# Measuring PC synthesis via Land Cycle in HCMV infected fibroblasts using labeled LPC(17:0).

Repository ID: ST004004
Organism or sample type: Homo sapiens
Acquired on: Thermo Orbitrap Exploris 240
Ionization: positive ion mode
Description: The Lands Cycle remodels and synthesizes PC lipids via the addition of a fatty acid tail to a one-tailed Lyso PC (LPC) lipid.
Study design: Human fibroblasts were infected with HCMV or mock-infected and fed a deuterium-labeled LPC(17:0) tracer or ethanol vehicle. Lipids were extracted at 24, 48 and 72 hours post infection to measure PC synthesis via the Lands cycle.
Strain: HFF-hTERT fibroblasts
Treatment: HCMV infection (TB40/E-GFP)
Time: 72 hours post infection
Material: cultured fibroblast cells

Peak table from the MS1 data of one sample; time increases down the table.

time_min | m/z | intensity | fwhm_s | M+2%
7.04 | 777.6791 | 3.3e5 | 22 | -
7.04 | 637.5961 | 2.8e5 | 6 | -
7.06 | 585.4840 | 4.4e5 | 5 | -
7.06 | 537.5073 | 3.6e5 | 8 | -
7.07 | 1448.0702 | 8.2e5 | 3 | -
7.07 | 714.5884 | 6.7e5 | 7 | -
7.07 | 1621.1258 | 5.0e5 | 3 | -
7.07 | 768.0446 | 4.5e5 | 3 | -
7.08 | 776.5438 | 9.2e5 | 8 | -
7.08 | 963.6817 | 8.1e5 | 13 | -
7.08 | 1488.8911 | 7.2e5 | 5 | -
7.08 | 789.6449 | 4.2e5 | 4 | -
7.08 | 1221.9240 | 3.6e5 | 6 | -
7.08 | 490.4179 | 2.7e5 | 10 | -
7.09 | 887.5610 | 9.5e5 | 6 | -
7.09 | 634.5406 | 9.2e5 | 11 | -
7.09 | 541.4462 | 7.6e5 | 10 | -
7.09 | 531.4620 | 7.0e5 | 7 | -
7.09 | 828.5502 | 4.4e5 | 7 | -
7.09 | 674.6307 | 4.2e5 | 10 | -
7.09 | 1184.0083 | 3.4e5 | 25 | -
7.09 | 675.6314 | 3.1e5 | 10 | -
7.09 | 371.3063 | 3.0e5 | 9 | -
7.09 | 702.5432 | 2.4e5 | 3 | -
7.10 | 399.3377 | 9.9e5 | 11 | -
7.10 | 602.4889 | 4.4e5 | 6 | -
7.10 | 815.6061 | 4.3e5 | 15 | -
7.10 | 576.5061 | 3.4e5 | 6 | -
7.10 | 587.5393 | 3.3e5 | 7 | -
7.10 | 552.5066 | 3.3e5 | 6 | -
7.11 | 786.5035 | 7.0e5 | 5 | -
7.11 | 680.6021 | 6.3e5 | 26 | -
7.11 | 637.5595 | 4.8e5 | 7 | -
7.11 | 484.2693 | 4.6e5 | 9 | -
7.11 | 471.4045 | 4.0e5 | 19 | -
7.11 | 757.0535 | 2.8e5 | 5 | -
7.11 | 699.6551 | 2.6e5 | 5 | -
7.12 | 612.5559 | 7.3e5 | 4 | -
7.12 | 804.6354 | 6.4e5 | 12 | -
7.12 | 369.3515 | 5.7e5 | 5 | -
